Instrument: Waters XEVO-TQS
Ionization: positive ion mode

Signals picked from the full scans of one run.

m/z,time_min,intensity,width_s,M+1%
712.550,4.70,2.7e7,15,-
409.461,4.76,2.9e7,14,-
694.692,4.78,2.8e7,38,-
832.242,4.82,3.1e7,22,-
832.754,4.85,3.1e7,23,-
612.313,4.85,2.7e7,16,-
535.757,4.85,2.6e7,7,-
408.693,4.93,2.8e7,16,-
535.949,4.97,2.8e7,40,-
487.685,4.97,2.7e7,6,-
694.756,5.01,2.7e7,35,-
362.666,5.03,2.9e7,8,-
515.850,5.05,2.7e7,16,-
535.885,5.08,2.6e7,9,-
694.628,5.12,3.1e7,33,-
240.202,5.16,2.6e7,5,-
832.882,5.20,2.9e7,21,-
240.330,5.20,2.8e7,14,-
362.666,5.24,2.9e7,7,-
737.193,5.29,2.9e7,7,-
240.266,5.29,2.8e7,27,-
716.134,5.29,2.7e7,18,-
104.220,5.33,1.3e8,13,-
104.156,5.33,1.3e8,14,-
103.772,5.33,1.3e8,13,-
104.348,5.33,1.2e8,13,-
103.708,5.33,1.2e8,13,-
103.644,5.33,8.8e7,13,-
103.580,5.33,4.5e7,10,-
104.476,5.33,3.7e7,7,-
104.284,5.35,1.3e8,13,-
104.028,5.35,1.3e8,14,-
104.092,5.35,1.3e8,13,-
103.964,5.35,1.3e8,13,-
103.900,5.35,1.3e8,13,-
103.836,5.35,1.3e8,13,-
104.412,5.35,8.8e7,13,-
612.313,5.41,3.0e7,37,-
535.949,5.41,3.0e7,33,-
536.077,5.43,3.0e7,66,-
240.202,5.52,2.8e7,11,-
408.693,5.54,2.8e7,22,-
240.330,5.54,2.8e7,16,-
712.550,5.62,2.7e7,9,-
736.617,5.64,3.1e7,22,-
832.562,5.64,2.8e7,14,-
737.257,5.64,2.6e7,23,-
535.821,5.64,2.5e7,16,-
694.692,5.65,2.8e7,18,-
832.882,5.65,2.6e7,5,-
362.666,5.67,2.7e7,22,-
832.242,5.69,2.8e7,29,-
487.685,5.71,2.8e7,31,-
240.202,5.75,2.8e7,8,-
536.013,5.77,2.9e7,29,-
832.754,5.79,2.9e7,29,-
760.235,5.83,2.9e7,35,-
712.550,5.88,2.9e7,16,-
694.756,5.88,2.8e7,9,-
832.882,5.88,2.7e7,13,-
831.602,5.90,3.0e7,27,-
833.074,5.96,2.6e7,9,-
832.946,5.98,2.8e7,42,-
240.330,5.98,2.7e7,6,-
535.821,6.00,2.7e7,10,-
535.885,6.02,3.0e7,59,-
536.141,6.04,2.8e7,37,-
832.882,6.09,2.7e7,5,-
736.617,6.11,3.2e7,130,-
609.433,6.13,3.1e7,73,-
832.818,6.15,2.8e7,18,-
694.628,6.17,3.1e7,34,-
694.692,6.17,2.9e7,8,-
694.756,6.17,2.8e7,14,-
694.820,6.17,2.6e7,10,-
686.435,6.23,2.8e7,14,-
833.074,6.26,2.7e7,9,-
240.202,6.28,3.1e7,30,-
515.850,6.28,2.8e7,19,-
240.330,6.30,2.8e7,35,-
737.257,6.30,2.7e7,9,-
612.313,6.32,2.8e7,55,-
833.010,6.32,2.7e7,43,-
760.299,6.32,2.5e7,10,-
832.754,6.34,2.7e7,41,-
831.602,6.36,2.8e7,9,-
832.242,6.36,2.8e7,11,-
832.818,6.36,2.8e7,23,-
536.141,6.36,2.7e7,8,-
832.882,6.36,2.7e7,14,-
240.010,6.36,2.6e7,9,-
832.690,6.36,2.6e7,22,-
487.685,6.38,2.9e7,15,-
832.306,6.40,2.6e7,8,-
536.077,6.44,2.9e7,32,-
535.821,6.45,2.8e7,45,-
694.820,6.49,2.8e7,25,-
240.074,6.51,2.8e7,11,-
833.074,6.55,2.8e7,11,-
686.435,6.55,2.7e7,14,-
409.461,6.57,3.1e7,93,-
536.013,6.57,2.9e7,135,-
832.882,6.61,2.8e7,57,-
686.371,6.63,3.3e7,203,-
716.134,6.72,2.8e7,27,-
831.602,6.72,2.8e7,15,-
737.257,6.76,3.0e7,14,-
515.850,6.80,3.0e7,16,-
240.138,6.82,2.9e7,45,-
409.461,6.83,3.4e7,11,-
694.628,6.83,3.2e7,90,-
362.666,6.83,2.9e7,29,-
832.818,6.87,2.8e7,29,-
712.550,6.87,2.8e7,9,-
694.756,6.87,2.7e7,14,-
832.242,6.91,2.8e7,32,-
832.306,6.91,2.7e7,11,-
536.141,6.99,2.8e7,35,-
459.775,7.06,2.6e7,6,-
535.885,7.10,2.7e7,18,-
409.461,7.16,3.2e7,18,-
694.692,7.16,2.9e7,23,-
487.685,7.18,3.0e7,61,-
716.070,7.20,3.1e7,79,-
515.850,7.22,2.8e7,22,-
240.202,7.23,3.0e7,72,-
408.693,7.25,2.8e7,31,-
240.266,7.27,3.2e7,31,-
737.257,7.27,3.0e7,25,-
736.553,7.27,2.7e7,19,-
831.602,7.29,2.9e7,26,-
240.074,7.33,2.9e7,14,-
716.134,7.33,2.8e7,21,-
832.626,7.35,2.6e7,10,-
832.562,7.39,2.7e7,9,-
535.821,7.39,2.6e7,8,-
833.010,7.41,2.8e7,19,-
609.433,7.43,3.0e7,64,-
409.461,7.50,3.0e7,18,-
832.818,7.50,3.0e7,57,-
536.141,7.52,2.8e7,33,-
686.435,7.54,3.0e7,27,-
760.235,7.58,2.8e7,77,-
240.330,7.58,2.7e7,14,-
535.885,7.62,2.8e7,22,-
832.754,7.63,3.1e7,54,-
832.690,7.63,2.8e7,10,-
240.394,7.63,2.7e7,13,-
737.257,7.65,2.8e7,37,-
239.946,7.65,2.6e7,7,-
536.077,7.69,2.9e7,57,-
459.775,7.73,2.5e7,13,-
832.306,7.75,2.7e7,16,-
712.550,7.81,2.8e7,16,-
831.602,7.81,2.6e7,10,-
832.882,7.84,2.8e7,19,-
240.330,7.88,2.6e7,26,-
694.692,7.96,3.1e7,70,-
832.690,7.96,2.8e7,9,-
832.498,7.96,2.6e7,16,-
362.666,7.98,2.7e7,42,-
535.757,8.00,2.8e7,26,-
734.312,8.02,3.6e7,41,-
832.882,8.05,2.7e7,11,-
716.134,8.07,2.8e7,10,-
694.756,8.09,2.8e7,30,-
609.433,8.13,3.0e7,57,-
716.006,8.15,2.9e7,43,-
536.077,8.15,2.8e7,47,-
832.754,8.17,3.0e7,23,-
831.602,8.19,2.9e7,18,-
408.693,8.21,2.6e7,30,-
536.141,8.22,2.8e7,8,-
832.242,8.24,2.9e7,82,-
240.010,8.24,2.7e7,11,-
832.882,8.32,2.6e7,6,-
487.685,8.36,3.1e7,106,-
712.550,8.36,2.8e7,23,-
125.988,8.38,2.8e7,9,-
125.796,8.40,3.0e7,6,-
686.435,8.40,2.8e7,43,-
126.116,8.40,2.7e7,8,-
125.924,8.42,3.0e7,8,-
126.052,8.42,2.6e7,10,-
832.946,8.43,2.9e7,54,-
535.885,8.43,2.8e7,16,-
832.306,8.45,2.6e7,11,-
408.693,8.51,2.9e7,10,-
737.257,8.53,2.9e7,25,-
832.882,8.55,2.8e7,23,-
833.010,8.59,2.9e7,25,-
334.692,8.62,3.4e7,306,-
240.074,8.62,2.6e7,9,-
716.006,8.64,3.0e7,18,-
535.949,8.64,2.9e7,21,-
536.205,8.64,2.7e7,7,-
535.885,8.68,3.1e7,25,-
535.821,8.68,3.0e7,23,-
362.666,8.72,3.0e7,67,-
712.550,8.78,2.7e7,7,-
832.690,8.80,2.8e7,9,-
832.754,8.81,3.0e7,19,-
536.013,8.83,3.1e7,46,-
694.820,8.85,2.6e7,18,-
716.006,8.87,2.8e7,21,-
694.692,8.91,2.7e7,8,-
737.257,8.91,2.7e7,22,-
240.074,8.91,2.5e7,6,-
535.757,8.93,2.7e7,11,-
459.775,8.93,2.7e7,13,-
760.235,8.95,2.7e7,54,-
409.461,8.97,3.2e7,105,-
716.070,8.97,2.8e7,32,-
515.850,8.99,2.7e7,46,-
831.602,9.01,2.7e7,15,-
694.756,9.02,2.7e7,11,-
609.433,9.08,3.2e7,26,-
239.946,9.08,2.9e7,10,-
832.242,9.08,2.7e7,16,-
536.077,9.12,3.0e7,22,-
240.330,9.12,2.7e7,23,-
832.690,9.16,2.7e7,10,-
712.550,9.20,2.7e7,10,-
832.562,9.27,2.7e7,16,-
832.626,9.27,2.7e7,13,-
832.242,9.29,2.7e7,11,-
694.756,9.29,2.6e7,9,-
716.070,9.31,2.7e7,8,-
832.498,9.35,2.8e7,14,-
832.754,9.37,2.9e7,31,-
832.818,9.39,2.8e7,58,-
831.602,9.41,2.7e7,10,-
832.882,9.48,2.9e7,24,-
832.306,9.48,2.7e7,8,-
535.885,9.50,2.8e7,35,-
832.242,9.69,2.6e7,18,-
694.692,9.82,2.6e7,7,-
240.202,9.86,2.9e7,21,-
